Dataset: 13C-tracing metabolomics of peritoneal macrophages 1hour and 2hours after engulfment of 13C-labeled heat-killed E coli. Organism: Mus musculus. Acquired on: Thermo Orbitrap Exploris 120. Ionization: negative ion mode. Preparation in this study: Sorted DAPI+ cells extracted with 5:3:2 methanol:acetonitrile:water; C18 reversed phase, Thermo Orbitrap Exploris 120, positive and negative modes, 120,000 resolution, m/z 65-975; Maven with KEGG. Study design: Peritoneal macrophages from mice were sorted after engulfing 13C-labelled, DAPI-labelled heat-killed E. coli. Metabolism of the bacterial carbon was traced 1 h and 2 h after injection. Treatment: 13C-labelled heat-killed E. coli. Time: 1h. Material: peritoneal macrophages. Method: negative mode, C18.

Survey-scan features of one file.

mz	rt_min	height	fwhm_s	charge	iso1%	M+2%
75.009	3.71	3.0e5	2	-	-	-
94.981	3.71	2.9e5	2	-	-	-
732.482	3.71	2.9e5	2	-	-	-
819.496	3.71	2.7e5	5	1	50	-
464.315	3.71	2.6e5	3	-	-	-
774.546	3.71	2.5e5	4	-	-	-
341.109	3.71	2.5e5	1	-	-	-
844.608	3.71	2.5e5	3	1	58	-
744.555	3.71	2.4e5	6	1	62	-
826.561	3.71	2.3e5	3	1	57	-
671.466	3.71	2.3e5	2	-	-	-
173.082	3.71	2.2e5	3	-	-	-
806.498	3.71	2.2e5	2	-	-	-
145.051	3.71	1.9e5	4	-	-	-
161.100	3.71	1.8e5	5	-	-	-
852.613	3.71	1.8e5	4	-	-	-
697.463	3.71	1.7e5	2	2	109	-
697.482	3.71	1.7e5	2	-	-	-
87.393	3.71	1.7e5	2	-	-	-
375.070	3.71	1.6e5	2	-	-	-
480.310	3.71	1.5e5	4	-	-	-
898.491	3.71	1.4e5	21	-	-	-
690.508	3.71	1.4e5	2	-	-	-
92.726	3.71	1.2e5	1	-	-	-
695.466	3.71	1.2e5	2	-	-	-
470.152	3.71	1.2e5	1	-	-	-
874.490	3.71	1.1e5	4	-	-	-
392.317	3.71	1.1e5	3	-	-	-
87.617	3.71	1.1e5	1	-	-	-
845.675	3.71	1.1e5	2	-	-	-
90.059	3.71	1.1e5	1	-	-	-
861.550	3.71	1.0e5	2	-	-	-
687.541	3.71	1.0e5	3	-	-	-
161.046	3.71	1.0e5	6	-	-	-
465.308	3.71	9.8e4	5	-	-	-
852.576	3.71	9.7e4	1	-	-	-
473.385	3.72	9.4e5	6	1	37	-
165.019	3.72	7.1e5	2	-	-	-
241.073	3.72	4.3e5	5	-	-	-
866.592	3.72	4.0e5	3	1	67	-
816.576	3.72	3.7e5	2	1	41	-
335.296	3.72	3.5e5	2	-	-	-
871.691	3.72	2.9e5	2	1	61	-
172.958	3.72	2.5e5	2	-	-	-
118.970	3.72	2.3e5	1	-	-	-
611.384	3.72	2.2e5	7	1	63	-
864.575	3.72	2.2e5	3	1	70	-
401.130	3.72	2.0e5	2	-	-	-
783.902	3.72	1.9e5	1	-	-	-
263.950	3.72	1.8e5	3	-	-	-
832.513	3.72	1.8e5	1	-	-	-
863.565	3.72	1.7e5	2	-	-	-
778.557	3.72	1.6e5	3	-	-	-
647.466	3.72	1.5e5	1	-	-	-
353.032	3.72	1.5e5	16	-	-	-
121.030	3.72	1.5e5	7	-	-	-
97.328	3.72	1.5e5	3	-	-	-
169.016	3.72	1.4e5	2	-	-	-
187.061	3.72	1.3e5	4	-	-	-
804.574	3.72	1.2e5	4	-	-	-
313.114	3.72	1.1e5	4	-	-	-
201.077	3.72	1.1e5	3	-	-	-
826.493	3.72	1.0e5	3	-	-	-
94.925	3.72	8.5e5	23	-	-	-
127.001	3.72	7.1e5	1	-	-	-
617.483	3.72	4.0e5	2	1	35	-
747.566	3.72	3.9e5	2	1	39	-
425.186	3.72	3.9e5	8	-	-	-
547.422	3.72	3.6e5	4	-	-	-
389.292	3.72	3.4e5	7	-	-	-
160.935	3.72	3.2e5	2	-	-	-
134.897	3.72	3.1e5	1	-	-	-
166.994	3.72	2.4e5	22	-	-	-
389.326	3.72	2.3e5	2	-	-	-
331.284	3.72	2.3e5	5	-	-	-
542.339	3.72	2.3e5	2	-	-	-
134.891	3.72	1.6e5	5	-	-	-
775.904	3.72	1.5e5	2	-	-	-
237.098	3.72	1.4e5	2	-	-	-
839.458	3.72	1.4e5	1	-	-	-
795.496	3.72	1.2e5	2	-	-	-
797.493	3.72	9.8e4	1	-	-	-
210.932	3.72	9.3e4	1	-	-	-
449.294	3.73	3.8e5	4	1	27	-
687.579	3.73	3.5e5	2	1	64	-
579.358	3.73	2.9e5	4	-	-	-
361.278	3.73	2.6e5	4	-	-	-
411.170	3.73	2.2e5	2	-	-	-
826.597	3.73	2.1e5	4	1	55	-
306.197	3.73	1.8e5	2	-	-	-
403.325	3.73	1.6e5	1	-	-	-
239.094	3.73	1.6e5	4	-	-	-
207.106	3.73	1.5e5	1	-	-	-
227.202	3.73	1.5e5	17	-	-	-
958.517	3.73	1.1e5	2	2	79	-
757.915	3.73	1.0e5	2	-	-	-
967.016	3.73	9.5e4	2	-	-	-
132.900	3.73	1.0e6	8	-	-	-
540.367	3.73	3.5e5	2	1	24	-
558.333	3.73	4.3e5	5	1	29	35
187.098	3.73	3.6e5	3	-	-	-
566.383	3.73	3.6e5	3	1	32	-
118.927	3.73	2.5e5	3	-	-	-
100.934	3.73	1.9e5	3	-	-	-
766.414	3.73	1.3e5	3	-	-	-
115.921	3.73	1.3e5	3	-	-	-
526.352	3.73	1.1e5	2	-	-	-
122.072	3.74	4.3e5	2	-	-	-
65.015	3.74	3.5e5	22	-	-	-
268.801	3.74	2.4e5	2	-	-	-
266.804	3.74	1.3e5	2	-	-	-
164.083	3.74	1.0e5	1	-	-	-
119.947	3.74	9.7e4	3	-	-	-
142.020	3.74	4.6e5	2	-	-	-
156.991	3.74	3.4e5	2	-	-	-
223.020	3.74	2.3e5	1	-	-	-
270.798	3.74	1.7e5	2	-	-	-
228.125	3.74	1.6e5	2	-	-	-
162.931	3.74	1.2e5	2	-	-	-
161.914	3.74	1.0e5	3	-	-	-
102.957	3.74	1.0e5	2	-	-	-
326.760	3.74	9.9e4	2	-	-	-
143.021	3.74	9.3e4	2	-	-	-
196.902	3.75	7.8e5	1	-	-	-
197.808	3.75	1.9e5	2	-	-	-
195.811	3.75	1.5e5	2	-	-	-
208.935	3.75	1.4e5	4	-	-	-
516.956	3.75	7.5e5	3	1	30	72
214.922	3.75	2.1e5	2	-	-	-
132.953	3.75	2.0e5	2	-	-	-
343.995	3.75	1.9e5	4	-	-	-
136.946	3.75	9.2e4	2	-	-	-
201.893	3.76	6.0e5	1	-	-	-
568.362	3.76	5.3e5	4	1	30	-
404.208	3.76	1.8e5	1	-	-	-
520.950	3.76	1.3e5	2	-	-	-
470.254	3.76	1.1e5	2	2	64	-
481.247	3.76	9.7e4	3	2	49	-
583.381	3.76	6.3e5	4	1	25	-
238.892	3.76	4.4e5	2	-	-	-
119.924	3.76	4.4e5	1	-	-	-
100.968	3.76	4.0e5	2	-	-	-
382.843	3.76	2.9e5	1	-	-	-
138.890	3.76	2.3e5	10	-	-	-
522.783	3.76	1.7e5	1	-	-	-
171.103	3.76	1.7e5	6	-	-	-
242.176	3.76	1.5e5	2	-	-	-
243.069	3.76	1.1e5	2	-	-	-
293.176	3.76	1.1e5	1	-	-	-
234.859	3.76	1.0e5	2	-	-	-
120.923	3.76	9.6e4	1	-	-	-
260.874	3.76	9.2e4	2	-	-	-
482.255	3.77	6.9e5	3	2	70	-
299.099	3.77	6.8e5	16	-	-	-
180.941	3.77	6.7e5	5	-	-	-
474.793	3.77	5.1e5	2	1	33	67
234.820	3.77	3.2e5	1	-	-	-
123.902	3.77	3.1e5	4	-	-	-
280.866	3.77	3.0e5	2	-	-	-
285.083	3.77	2.3e5	21	-	-	-
454.787	3.77	2.2e5	2	1	35	77
500.779	3.77	2.1e5	1	-	-	-
103.004	3.77	1.9e5	3	-	-	-
420.806	3.77	1.6e5	2	1	23	-
420.972	3.77	1.5e5	1	-	-	-
442.810	3.77	1.4e5	2	-	-	-
125.900	3.77	1.1e5	4	-	-	-
123.969	3.77	9.5e4	2	-	-	-
278.870	3.77	8.5e5	5	-	-	-
392.825	3.77	2.7e5	6	-	-	-
438.817	3.77	1.8e5	4	1	39	90
322.877	3.77	1.5e5	2	-	-	-
460.820	3.77	1.3e5	2	-	-	-
356.858	3.77	1.3e5	2	-	-	-
174.954	3.77	1.2e5	3	-	-	-
158.925	3.77	1.0e5	3	-	-	-
318.885	3.77	7.0e5	2	1	18	103
416.814	3.77	5.8e5	1	1	27	70
354.862	3.77	2.4e5	2	-	-	-
436.821	3.77	2.3e5	4	-	-	-
298.878	3.77	2.0e5	2	-	-	-
156.997	3.77	1.6e5	5	-	-	-
300.874	3.77	1.2e5	2	-	-	-
458.825	3.77	1.0e5	2	-	-	-
290.903	3.78	7.1e5	3	-	-	-
277.874	3.78	6.5e5	6	1	6	23
292.899	3.78	6.4e5	2	-	-	-
176.949	3.78	5.7e5	4	-	-	-
378.852	3.78	4.8e5	3	1	24	45
256.922	3.78	4.8e5	2	-	-	-
376.856	3.78	4.3e5	2	1	34	-
356.848	3.78	4.3e5	3	1	23	42
96.976	3.78	3.8e5	4	-	-	-
240.908	3.78	3.1e5	4	-	-	-
352.866	3.78	3.1e5	2	-	-	-
316.889	3.78	2.8e5	3	1	20	-
294.896	3.78	2.5e5	2	-	-	-
239.911	3.78	2.2e5	2	-	-	-
374.860	3.78	2.0e5	1	-	-	-
237.916	3.78	1.9e5	4	-	-	-
